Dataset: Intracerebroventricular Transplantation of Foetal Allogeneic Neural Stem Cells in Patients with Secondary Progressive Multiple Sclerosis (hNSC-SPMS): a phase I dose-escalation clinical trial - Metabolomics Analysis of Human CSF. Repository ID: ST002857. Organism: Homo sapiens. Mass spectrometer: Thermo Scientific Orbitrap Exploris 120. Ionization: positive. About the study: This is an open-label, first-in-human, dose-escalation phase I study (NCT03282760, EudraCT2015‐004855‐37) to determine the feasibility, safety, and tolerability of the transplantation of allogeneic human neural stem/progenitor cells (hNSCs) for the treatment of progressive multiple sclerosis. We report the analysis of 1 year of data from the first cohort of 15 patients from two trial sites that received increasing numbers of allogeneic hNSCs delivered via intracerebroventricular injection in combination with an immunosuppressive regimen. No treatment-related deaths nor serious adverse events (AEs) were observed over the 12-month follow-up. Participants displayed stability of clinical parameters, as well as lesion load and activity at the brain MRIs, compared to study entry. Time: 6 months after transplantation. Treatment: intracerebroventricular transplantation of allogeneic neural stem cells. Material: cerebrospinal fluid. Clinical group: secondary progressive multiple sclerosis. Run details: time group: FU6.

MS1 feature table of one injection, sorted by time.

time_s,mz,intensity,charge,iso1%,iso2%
214,124.0871,3.4e5,-,-,-
214,87.0918,2.1e5,-,-,-
214,218.9197,5.9e4,-,-,-
214,934.2223,3.2e5,1,40,-
214,123.9645,2.7e5,-,-,-
214,352.8976,7.2e4,-,-,-
215,952.3046,5.7e4,-,-,-
215,474.9402,4.4e4,-,-,-
215,472.9022,1.6e5,-,-,-
215,945.2000,1.5e5,1,82,71
215,770.8510,1.1e5,-,-,-
215,647.1664,9.4e4,-,-,-
215,488.8726,6.3e4,-,-,-
215,228.9557,5.6e4,-,-,-
215,499.9049,5.0e4,-,-,-
215,642.2109,5.0e4,-,-,-
215,101.0711,1.3e5,-,-,-
216,124.0871,5.1e5,-,-,-
216,83.0605,3.7e5,-,-,-
216,163.0978,2.0e5,-,-,-
216,87.0918,1.6e5,-,-,-
216,329.1596,9.2e4,-,-,-
216,179.0927,8.9e4,-,-,-
216,313.2737,8.9e4,1,19,-
216,795.5751,6.4e4,-,-,-
216,648.1668,4.5e4,1,59,-
216,271.2269,4.5e4,-,-,-
216,498.9015,5.9e5,-,-,-
216,294.9390,4.7e5,-,-,-
216,718.2092,4.4e5,1,58,38
216,744.8525,6.1e4,-,-,-
216,556.8603,4.7e4,-,-,-
216,838.8388,9.1e4,-,-,-
216,843.1342,6.6e4,1,56,50
217,540.8897,2.0e5,-,-,-
217,700.2349,4.8e4,-,-,-
217,420.8851,8.6e4,-,-,-
217,184.9855,6.5e4,-,-,-
217,141.1023,6.5e4,-,-,-
217,363.9298,6.4e4,-,-,-
217,610.1847,2.2e5,1,52,32
217,270.9777,1.1e5,-,-,-
218,83.0605,2.0e5,-,-,-
218,216.9227,1.5e5,-,-,-
218,536.1657,4.9e5,1,39,24
218,541.1212,1.6e5,1,39,25
218,227.9548,1.5e5,-,-,-
218,777.1364,1.1e5,1,48,35
218,817.2793,7.9e4,1,59,-
218,732.2244,5.5e4,-,-,-
218,669.1563,6.0e5,1,55,40
218,103.9555,2.5e5,-,-,-
218,110.5218,5.0e4,-,-,-
218,579.1059,4.8e4,1,49,-
219,124.0870,3.3e5,-,-,-
219,693.1172,2.0e5,-,-,-
219,688.1615,1.7e5,1,56,44
219,694.1171,1.6e5,1,59,24
219,95.0605,4.5e4,-,-,-
219,762.1813,2.4e5,1,64,51
219,767.1364,1.3e5,-,-,-
219,768.1358,1.1e5,1,53,29
219,229.1410,5.5e4,-,-,-
220,83.0605,4.1e5,-,-,-
220,69.0446,1.6e5,-,-,-
220,101.0711,1.5e5,-,-,-
220,127.0867,5.7e4,-,-,-
221,298.0818,2.2e5,-,-,-
221,796.0765,8.4e4,-,-,-
221,872.1569,6.2e4,-,-,-
221,805.2665,6.8e5,-,-,-
221,372.1002,5.5e5,-,-,-
221,446.1195,4.4e5,-,-,-
221,82.0526,1.7e5,-,-,-
221,165.1135,1.6e5,-,-,-
221,149.0449,1.6e5,-,-,-
221,299.0794,1.2e5,-,-,-
221,791.2467,1.0e5,-,-,-
221,523.1348,6.7e4,-,-,-
221,767.1632,2.3e5,-,-,-
221,431.0858,9.8e4,-,-,-
221,772.5856,7.8e4,-,-,-
222,806.2621,5.7e5,-,-,-
222,389.1119,5.0e5,1,27,25
222,725.1633,4.4e5,1,63,43
222,447.1167,3.9e5,-,-,-
222,102.1279,2.9e5,-,-,-
222,751.1414,1.2e5,-,-,-
222,871.1585,1.1e5,-,-,-
222,373.0807,1.0e5,-,-,-
222,900.5728,9.3e4,-,-,-
222,116.1435,6.2e4,-,-,-
222,917.1647,4.2e5,1,65,53
222,765.1592,2.2e5,-,-,-
222,853.1711,8.8e4,-,-,-
222,299.0618,5.4e5,-,-,-
222,248.0589,4.9e5,-,-,-
222,322.0777,3.1e5,-,-,-
222,382.0447,1.5e5,-,-,-
222,300.0611,1.1e5,-,-,-
